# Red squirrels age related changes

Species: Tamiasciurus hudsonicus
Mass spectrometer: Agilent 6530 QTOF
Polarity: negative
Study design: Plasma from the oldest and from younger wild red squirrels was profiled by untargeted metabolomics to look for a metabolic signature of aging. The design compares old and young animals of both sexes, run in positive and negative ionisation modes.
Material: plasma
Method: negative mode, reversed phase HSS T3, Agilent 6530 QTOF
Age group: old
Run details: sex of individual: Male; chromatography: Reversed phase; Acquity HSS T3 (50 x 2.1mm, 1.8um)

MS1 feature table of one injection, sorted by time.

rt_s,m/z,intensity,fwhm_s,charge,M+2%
1368,335.221,8.4e3,4,1,-
1368,569.449,8.4e3,3,1,-
1368,613.520,7.3e3,3,-,-
1368,674.423,7.0e3,3,1,27
1368,367.159,5.5e3,3,1,-
1368,630.397,5.3e3,3,-,-
1368,599.508,4.1e3,4,1,-
1368,313.237,3.9e3,3,1,-
1368,386.133,3.6e3,3,1,-
1368,341.271,2.6e3,3,-,-
1369,531.430,6.0e3,3,1,35
1369,627.405,5.4e3,3,-,-
1369,925.631,4.7e3,3,1,36
1369,839.683,2.8e3,3,1,-
1369,541.456,2.0e3,3,-,-
1369,557.455,1.6e3,7,-,-
1369,427.165,4.5e3,5,-,-
1369,408.161,3.3e3,7,-,-
1369,355.320,3.3e3,4,1,-
1369,417.144,3.0e3,3,-,-
1369,405.150,2.4e3,2,-,-
1369,396.160,2.2e3,4,-,-
1369,419.136,2.1e3,4,-,-
1370,552.367,6.2e3,3,1,-
1370,467.318,5.1e3,3,1,-
1370,532.301,4.4e3,2,-,-
1370,440.188,3.8e3,4,-,-
1370,429.165,2.5e3,4,-,-
1370,566.348,1.7e3,8,-,-
1370,540.331,1.7e3,6,1,-
1370,542.340,1.6e3,2,-,-
1370,559.347,1.5e3,3,-,-
1370,327.250,1.6e3,4,-,-
1371,299.259,6.8e3,3,-,-
1371,494.326,3.0e3,4,-,-
1371,283.264,1.8e3,6,-,-
1371,417.281,1.5e3,3,-,-
1371,119.909,1.5e3,9,-,-
1371,353.306,2.0e3,3,-,-
1372,618.397,1.6e3,4,1,-
1372,670.431,4.3e3,3,1,-
1372,443.164,2.0e3,6,-,-
1372,654.393,1.8e3,5,-,-
1372,362.282,1.6e3,2,-,-
1372,682.417,1.6e3,3,-,-
1373,688.438,7.8e3,4,1,-
1373,363.208,7.5e3,3,1,-
1373,424.148,7.4e3,3,1,-
1373,405.172,7.0e3,5,1,-
1373,637.521,6.8e3,3,-,-
1373,418.157,6.5e3,4,1,38
1373,652.537,5.7e3,3,1,-
1373,652.414,5.4e3,3,-,-
1373,534.319,5.3e3,3,1,-
1373,764.615,5.3e3,2,1,-
1373,442.169,5.1e3,4,-,-
1373,823.634,4.9e3,3,1,61
1373,610.393,4.8e3,3,-,-
1373,613.399,4.8e3,5,1,55
1373,663.414,4.7e3,5,1,-
1373,811.677,4.5e3,3,1,-
1373,432.141,4.5e3,3,-,-
1373,653.403,4.0e3,4,-,-
1373,191.860,3.9e3,2,-,-
1373,848.655,3.9e3,4,1,-
1373,385.187,3.8e3,4,-,-
1373,861.683,3.8e3,2,-,-
1373,611.398,3.4e3,3,-,-
1373,459.195,3.4e3,4,-,-
1373,153.868,3.1e3,3,-,-
1373,898.669,3.0e3,3,1,-
1373,544.353,2.9e3,4,-,-
1373,591.422,2.6e3,4,-,-
1373,805.659,2.5e3,3,-,-
1373,155.866,2.4e3,3,-,-
1373,660.408,2.3e3,4,-,-
1373,720.439,2.3e3,4,-,-
1373,381.106,2.3e3,4,-,-
1373,431.191,2.2e3,7,-,-
1373,628.395,2.1e3,5,-,-
1373,832.595,1.9e3,2,-,-
1373,702.423,1.8e3,3,-,-
1373,622.375,1.8e3,3,-,-
1373,479.371,1.7e3,2,-,-
1373,778.590,1.7e3,4,-,-
1373,701.600,1.7e3,4,-,-
1373,947.652,1.7e3,4,-,-
1373,468.171,1.5e3,5,-,-
1373,679.403,1.5e3,3,1,-
1373,703.421,1.4e3,4,-,-
1373,706.413,1.4e3,5,-,-
1373,421.167,1.4e3,4,-,-
1373,374.234,9.4e3,3,-,-
1373,607.464,8.0e3,3,1,19
1373,131.944,7.5e3,55,-,-
1373,418.072,6.1e3,3,-,-
1373,416.078,6.1e3,3,-,-
1373,412.126,6.0e3,2,-,-
1373,873.646,5.1e3,4,1,48
1373,400.158,4.2e3,3,-,-
1373,325.193,4.2e3,3,-,-
1373,193.857,3.3e3,3,-,-
1373,657.487,3.2e3,3,-,-
1373,726.401,3.1e3,3,1,-
1373,879.663,3.0e3,3,-,-
1373,321.215,3.0e3,7,-,-
1373,372.143,2.9e3,3,-,-
1373,502.180,2.9e3,3,-,-
1373,923.664,2.8e3,3,1,-
1373,722.441,2.8e3,4,1,58
1373,478.202,2.6e3,5,-,-
1373,485.308,2.3e3,3,-,-
1373,719.442,2.3e3,4,-,-
1373,435.318,2.2e3,4,-,-
1373,592.408,2.2e3,4,-,-
1373,450.163,2.2e3,3,-,-
1373,409.167,2.1e3,4,-,-
1373,718.431,1.7e3,3,-,-
1373,734.456,1.7e3,5,-,-
1373,729.399,1.6e3,3,-,-
1373,504.176,1.6e3,5,-,-
1373,659.402,1.6e3,5,-,-
1373,632.399,1.6e3,4,-,-
1373,891.618,1.6e3,3,1,-
1373,492.163,1.5e3,3,-,-
1373,678.409,1.5e3,3,-,-
1373,897.646,1.5e3,3,-,-
1373,405.279,1.5e3,3,-,-
1373,629.405,1.5e3,4,-,-
1374,669.426,5.7e3,4,-,-
1374,668.411,4.5e3,3,-,-
1374,712.435,3.8e3,2,1,-
1374,441.244,3.8e3,4,-,-
1374,437.327,2.4e3,4,-,-
1374,642.405,2.1e3,4,1,-
1374,465.215,1.8e3,3,-,-
1374,464.183,1.7e3,15,-,-
1374,948.664,1.6e3,3,1,-
1374,684.442,3.7e3,5,1,51
1374,737.420,2.1e3,4,-,-
1374,449.166,2.0e3,10,-,-
1375,383.105,3.0e3,5,-,-
1375,603.370,2.5e3,5,1,80
1375,385.103,2.0e3,5,-,-
1375,403.264,6.6e3,3,1,-
1375,403.165,5.9e3,2,1,-
1375,384.163,4.7e3,6,-,-
1375,393.139,3.6e3,5,-,-
1375,395.134,3.0e3,5,-,-
1376,471.153,1.5e3,4,-,-
1376,620.412,2.7e3,2,-,-
1376,714.452,2.1e3,4,-,-
1376,621.422,1.9e3,4,-,-
1377,711.451,3.8e3,5,1,-
1377,609.478,2.5e3,5,-,-
1377,599.176,1.5e3,4,-,-
1377,665.430,7.1e3,6,1,47
1377,643.445,4.9e3,4,-,-
1377,655.403,4.2e3,3,-,-
1377,407.123,3.7e3,4,1,-
1377,748.449,3.4e3,4,1,-
1377,657.399,3.1e3,5,1,-
1377,132.939,2.7e3,56,-,-
1377,502.175,2.5e3,4,-,-
1377,843.635,2.5e3,3,1,-
1377,427.176,2.3e3,5,-,-
1377,810.424,1.6e3,3,-,-
1377,677.465,1.6e3,3,-,-
1377,311.325,1.5e3,4,-,-
1377,930.695,1.5e3,4,1,-
1377,380.172,1.5e3,4,-,-
1377,503.175,1.4e3,5,-,-
1378,442.095,9.8e3,3,-,-
1378,444.087,9.7e3,3,1,35
1378,444.172,8.6e3,4,-,-
1378,397.223,7.3e3,2,-,-
1378,662.424,7.2e3,4,-,-
1378,957.709,7.2e3,4,1,-
1378,704.430,7.0e3,4,-,-
1378,926.703,6.9e3,4,1,33
1378,321.220,6.8e3,9,1,-
1378,721.460,6.8e3,4,1,-
1378,883.706,6.1e3,3,1,-
1378,458.154,6.0e3,4,1,42
1378,468.182,5.4e3,6,1,-
1378,951.692,5.4e3,4,1,27
1378,863.560,5.3e3,4,1,-
1378,473.361,5.2e3,3,-,-
1378,398.158,5.1e3,3,-,-
1378,663.427,5.0e3,3,1,-
1378,193.857,5.0e3,3,-,-
1378,191.860,5.0e3,3,-,-
1378,426.172,4.8e3,5,-,-
1378,613.521,4.6e3,3,1,53
1378,461.314,4.5e3,4,-,-
1378,215.032,4.5e3,3,-,-
1378,441.253,4.4e3,4,-,-
1378,323.192,4.1e3,3,-,-
1378,644.438,4.0e3,4,-,-
1378,788.543,4.0e3,3,-,-
